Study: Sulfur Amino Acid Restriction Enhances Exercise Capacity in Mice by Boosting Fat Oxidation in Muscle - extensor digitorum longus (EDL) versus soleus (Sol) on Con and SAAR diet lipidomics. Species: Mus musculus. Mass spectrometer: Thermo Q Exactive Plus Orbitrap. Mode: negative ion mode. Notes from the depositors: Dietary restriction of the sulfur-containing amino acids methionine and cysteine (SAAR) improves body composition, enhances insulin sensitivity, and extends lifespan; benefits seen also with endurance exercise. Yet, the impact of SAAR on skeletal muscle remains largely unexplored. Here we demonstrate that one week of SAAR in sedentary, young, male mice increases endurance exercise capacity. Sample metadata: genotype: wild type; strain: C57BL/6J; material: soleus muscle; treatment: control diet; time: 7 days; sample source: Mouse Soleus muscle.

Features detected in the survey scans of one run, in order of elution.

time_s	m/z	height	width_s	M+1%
895	667.599	1.2e5	24	-
896	597.473	6.8e5	14	37
896	598.541	5.6e5	10	41
896	890.591	5.0e5	10	67
896	966.419	2.8e5	8	66
896	601.515	2.4e5	8	-
896	904.605	2.0e5	10	60
896	930.536	1.8e5	14	-
896	635.633	1.5e5	11	-
896	353.200	1.4e5	15	-
896	962.418	1.4e5	8	-
896	752.696	1.3e5	19	-
896	493.462	1.1e5	24	-
898	791.223	6.1e5	8	50
898	327.233	3.6e5	15	17
898	964.505	2.3e5	14	59
898	700.355	1.8e5	7	-
898	562.520	1.6e5	8	-
898	866.465	1.4e5	12	-
898	710.012	1.2e5	53	-
898	993.788	1.1e5	10	-
899	789.574	5.9e5	10	-
899	561.452	3.8e5	11	39
899	699.600	3.3e5	18	-
899	728.355	1.9e5	8	-
899	741.901	1.2e5	8	-
899	951.665	1.0e5	14	-
900	765.529	3.5e5	10	73
900	767.230	2.5e5	11	51
900	713.291	2.3e5	10	-
900	223.028	2.3e5	12	-
900	979.690	1.9e5	22	-
900	829.536	1.8e5	11	65
900	686.272	1.6e5	12	-
900	423.222	1.3e5	15	-
900	795.589	1.2e5	12	-
900	732.332	1.2e5	6	-
900	743.195	1.1e5	6	-
902	543.441	7.5e5	8	35
902	736.532	6.6e5	10	33
